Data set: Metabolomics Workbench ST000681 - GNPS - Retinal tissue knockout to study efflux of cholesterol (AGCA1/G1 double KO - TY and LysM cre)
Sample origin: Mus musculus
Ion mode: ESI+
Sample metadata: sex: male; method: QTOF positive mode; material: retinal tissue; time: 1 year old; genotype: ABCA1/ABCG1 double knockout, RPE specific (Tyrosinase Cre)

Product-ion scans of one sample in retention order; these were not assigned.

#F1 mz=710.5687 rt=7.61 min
over 30%: 565.5566, 665.4786, 685.4354, 706.5733
up to 10%: 313.2730, 314.2794, 365.3073, 496.2687, 497.2684, 553.3348, 609.4041, 693.5470, 710.5644

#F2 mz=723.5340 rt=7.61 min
over 30%: 565.5557, 663.4559, 685.4357, 706.5726
10 to 30%: 59.0634, 551.3356, 607.3886, 665.4655, 710.5692
up to 10%: 365.3066, 495.2673, 497.2687, 553.3323, 608.3937, 609.4073, 664.4669, 665.5121

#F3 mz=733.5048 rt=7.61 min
over 30%: 663.4565, 723.5146
10 to 30%: 565.5579, 592.5686, 607.3921, 685.4339, 706.5785
up to 10%: 495.2696, 551.3322, 665.4767, 710.5836, 733.5101

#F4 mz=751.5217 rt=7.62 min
over 30%: 88.1141, 592.5749, 663.4524, 723.5135, 733.5866
10 to 30%: 565.5568, 607.3923, 685.4368, 706.5748
up to 10%: 89.1169, 184.0743, 340.2932, 341.2965, 342.3024, 393.2960, 495.2664, 551.3295, 591.5693, 664.4528, 665.4767, 710.5625, 733.4969

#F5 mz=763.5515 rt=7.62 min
over 30%: 751.5613
10 to 30%: 184.0733, 723.5151, 733.5883
up to 10%: 185.0766, 551.3244, 565.5555, 592.5747, 607.3824, 663.4544, 685.4346, 706.5722

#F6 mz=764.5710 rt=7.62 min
over 30%: 751.5615, 764.5823
10 to 30%: 184.0740, 579.5300, 723.5140
up to 10%: 102.1290, 185.0779, 565.5577, 592.5687, 607.3821, 623.4996, 663.4536, 685.4310, 706.5709, 733.5901

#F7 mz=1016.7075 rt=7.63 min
over 30%: 809.6510, 866.6633, 1016.7193
10 to 30%: 184.0742, 626.5844, 750.5786, 802.5716
up to 10%: 764.5911

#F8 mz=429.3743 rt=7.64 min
over 30%: 57.0726, 163.1164, 165.0921, 205.1219
10 to 30%: 59.0622, 123.0791, 135.0751, 165.1084, 177.0889, 191.1073
up to 10%: 175.1157

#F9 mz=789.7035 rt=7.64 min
over 30%: 184.0737, 339.2898, 730.5750
10 to 30%: 185.0767, 392.2933, 589.5552
up to 10%: 186.0786, 307.3013, 462.2973, 712.5611

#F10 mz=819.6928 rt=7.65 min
over 30%: 184.0733, 790.6334, 812.6140
10 to 30%: 753.5381
up to 10%: 185.0760, 186.0772, 607.5662, 627.5328, 629.5493, 761.5876

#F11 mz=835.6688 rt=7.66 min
over 30%: 835.6588
10 to 30%: 776.5921, 819.6764
up to 10%: 184.0735, 185.0773, 652.5985, 761.5895, 790.6311, 812.6096, 819.5936, 832.9937

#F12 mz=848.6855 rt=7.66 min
over 30%: 790.6312, 835.6614
10 to 30%: 184.0728, 651.5331, 652.5980, 776.5883, 792.5552
up to 10%: 819.6722, 835.5682

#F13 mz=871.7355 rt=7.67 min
over 30%: 790.6309, 848.6628
10 to 30%: 184.0727, 651.5322, 792.5530, 813.6814, 835.6613
up to 10%: 776.5948

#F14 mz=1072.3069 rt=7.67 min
over 30%: 790.6248, 813.6821, 848.6594
10 to 30%: 651.5352, 792.5540, 835.6622, 871.5898, 871.7324
up to 10%: 184.0724, 371.1018, 652.6016, 815.5627, 835.5931, 848.5330, 871.6676, 1072.2986

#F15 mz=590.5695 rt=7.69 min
over 30%: 264.2683, 562.5554, 565.5665, 580.5504, 590.5628
10 to 30%: 195.1224, 250.2533, 282.2816, 301.1418, 302.1451
up to 10%: 133.0865, 252.2695, 292.2983, 298.3083, 299.2977, 309.3244, 310.3098, 327.3385, 474.4770, 532.5453, 544.5381, 544.5632, 563.5524, 580.2938, 580.5027, 580.5902

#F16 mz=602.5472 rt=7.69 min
over 30%: 562.5608, 590.5670, 602.5423
10 to 30%: 195.1222, 264.2678, 301.1438, 302.1423, 565.5652, 580.5562, 590.4186, 590.5250
up to 10%: 177.1122, 250.2594, 252.2594, 281.2882, 282.2797, 292.3013, 298.3148, 309.3309, 310.3149, 327.3389, 384.3307, 385.3182, 439.3252, 441.3836, 457.4627, 532.5438, 544.5314, 544.5570, 565.5981, 573.4003, 580.2749, 580.2997, 580.4912, 580.5245, 590.4874

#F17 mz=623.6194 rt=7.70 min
over 30%: 562.5543, 590.5682, 602.5449
10 to 30%: 264.2691, 565.5701, 580.5534, 623.6203
up to 10%: 59.0637, 195.1223, 250.2540, 282.2823, 292.3016, 301.1414, 302.1429, 385.3308, 544.5448, 580.2883, 590.4317, 590.5050

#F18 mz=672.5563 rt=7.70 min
over 30%: 313.2745, 363.2909, 601.5265, 619.5309, 636.5605, 638.6133
10 to 30%: 289.2538, 314.2769, 327.2903, 364.2922, 602.5501, 603.5234, 621.3118, 621.5334, 638.5712, 672.5562
up to 10%: 271.2427, 290.2517, 291.2656, 301.1465, 314.3037, 315.2829, 337.2750, 365.2927, 509.1947, 562.5466, 562.5740, 565.5825, 580.5647, 590.5559, 603.5583, 619.5723, 623.6034, 638.3362, 655.4068, 655.5178

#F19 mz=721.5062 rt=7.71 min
over 30%: 721.5076
10 to 30%: 601.5206, 636.5541
up to 10%: 59.0631, 289.2564, 313.2743, 314.2779, 315.2824, 327.2932, 363.2907, 364.2924, 365.2957, 562.5673, 580.5458, 590.5811, 602.5516, 603.5215, 606.5540, 619.5264, 621.3153, 621.5374, 623.6014, 638.5627, 638.6194, 672.4634, 672.5538, 719.2136

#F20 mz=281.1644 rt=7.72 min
over 30%: 149.0243, 150.0276, 151.0291
10 to 30%: 207.0929
up to 10%: 121.0293, 122.0316, 123.0352, 205.0872, 206.0876, 281.1653

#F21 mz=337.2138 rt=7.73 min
over 30%: 59.0634
10 to 30%: 150.0275, 151.0293
up to 10%: 149.0245, 207.0930, 317.1111, 337.2112

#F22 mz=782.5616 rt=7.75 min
over 30%: 341.3058, 591.5703, 641.5837, 660.5558, 732.5770
10 to 30%: 184.0729, 362.2792, 363.2799, 605.3181, 625.5133, 641.5177, 643.5314, 723.4974
up to 10%: 267.2114, 285.2220, 339.2864, 340.2928, 359.2548, 361.2730, 364.2596, 390.3109, 393.3018, 420.3186, 421.3255, 422.3273, 577.5307, 599.4937, 726.5419

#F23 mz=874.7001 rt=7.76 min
over 30%: 838.6336
10 to 30%: 779.5527, 782.5902, 816.6442
up to 10%: 184.0729, 627.5342, 633.5837, 641.5870, 653.5427, 655.5647, 683.6013, 824.6253, 838.5446, 874.6998

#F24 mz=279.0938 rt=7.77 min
over 30%: 149.0242
10 to 30%: 205.0869
up to 10%: 121.0297

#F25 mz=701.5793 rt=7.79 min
over 30%: 301.1422, 413.2668, 552.5267, 665.5096
10 to 30%: 264.2698, 478.3927, 534.5289, 609.4009, 691.4308, 691.5197, 691.5450
up to 10%: 59.0616, 282.2811, 366.2677, 495.2695, 497.2841, 552.6393, 648.5632, 665.5844, 665.6280, 665.6641, 691.6066, 691.6578

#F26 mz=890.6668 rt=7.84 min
over 30%: 633.5819, 774.6018, 796.5832, 890.6589
10 to 30%: 184.0732, 579.5326, 655.5633
up to 10%: 385.2698, 551.5128, 591.4940, 648.4974, 662.5615, 694.5411, 753.5184, 753.5451, 796.5040, 796.6656, 830.5240

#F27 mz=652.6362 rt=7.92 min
over 30%: 652.6351
10 to 30%: 59.0637, 576.5730
up to 10%: 252.2693, 264.2698, 282.2803, 292.3020, 558.5626, 594.5829, 650.5583

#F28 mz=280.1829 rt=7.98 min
over 30%: 149.0240, 150.0272
10 to 30%: 206.0897
up to 10%: 121.0293, 122.0327, 205.0863

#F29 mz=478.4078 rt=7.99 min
over 30%: 88.1139
10 to 30%: 429.3707
up to 10%: 149.0242, 150.0273, 165.0910, 280.1616, 352.2356, 352.3566, 429.2406

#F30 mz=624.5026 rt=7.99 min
over 30%: 262.2536, 602.5870
10 to 30%: 478.3927, 620.5959
up to 10%: 250.2523, 264.2710, 280.2632, 290.2822, 352.3591, 361.2714, 429.3663, 475.3057, 492.3967, 572.5757, 584.5771, 603.5374, 624.5089

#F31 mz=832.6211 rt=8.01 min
over 30%: 579.5307, 667.5253, 776.6501, 832.6268
10 to 30%: 184.0732, 385.2718, 720.5571, 776.5547
up to 10%: 392.2908, 635.5405

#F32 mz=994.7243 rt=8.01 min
over 30%: 832.6142, 994.7266
10 to 30%: 184.0733, 776.5610, 776.6508
up to 10%: 385.2733, 392.2932, 579.5362, 635.5417, 667.5275, 720.5563, 991.5400

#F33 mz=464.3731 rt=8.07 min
over 30%: 74.0991, 341.0960, 341.3030
10 to 30%: 152.0610, 464.3720
up to 10%: 149.0256, 165.0719, 167.0945, 211.1551, 243.1146, 247.0521, 257.1585

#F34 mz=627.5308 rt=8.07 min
over 30%: 301.1414
10 to 30%: 579.5313, 627.5384
up to 10%: 341.3052, 464.3790, 579.2932, 579.3793

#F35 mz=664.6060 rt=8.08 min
over 30%: 642.5805, 645.5431
10 to 30%: 341.3047, 342.3090, 343.3102, 629.5379, 647.5474
up to 10%: 203.1814, 269.2266, 287.2375, 288.2427, 301.1425, 361.2739, 362.2795, 363.2793, 608.4006, 627.5341

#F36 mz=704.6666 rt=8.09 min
over 30%: 663.4537, 668.5914, 678.6489, 704.6664
10 to 30%: 59.0634, 495.2711, 607.3955, 668.5235
up to 10%: 313.2775, 439.2111, 551.3295, 580.5474, 602.5801, 628.5993, 642.5924, 646.6001, 678.5452, 680.3646, 680.4762, 680.6516

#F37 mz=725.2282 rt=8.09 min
over 30%: 704.6661
10 to 30%: 663.4520, 668.5350, 668.5950, 678.6586
up to 10%: 439.2047, 495.2667, 551.3264, 607.3938, 628.6074, 680.6500, 704.5478

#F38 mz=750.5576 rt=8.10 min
over 30%: 704.6609, 732.5848, 750.5577
10 to 30%: 88.1130, 313.2726, 663.4540, 668.5331, 668.5974, 678.6466
up to 10%: 184.0733, 341.3059, 364.2597, 369.3261, 392.3048, 420.3226, 495.2694, 591.5721, 607.3829, 609.5291, 628.6067, 664.5765, 678.5515, 680.4811, 680.6626, 704.5281, 704.5862, 725.3995, 725.5065, 725.5402, 725.6761, 732.6710, 748.1695

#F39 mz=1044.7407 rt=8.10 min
over 30%: 750.5559, 1044.7426
10 to 30%: 184.0728, 704.6662, 732.5844
up to 10%: 313.2743, 591.5715, 609.5167, 663.4528, 668.5295, 668.5930, 678.6603, 704.5661, 704.6047, 725.5848

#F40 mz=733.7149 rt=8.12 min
over 30%: 419.3519, 475.4118, 548.5056, 733.7128
10 to 30%: 149.0604
up to 10%: 88.1140, 163.1125, 167.0714, 184.0734, 205.1241, 219.1745, 313.2763, 314.2817, 531.4778, 592.5757
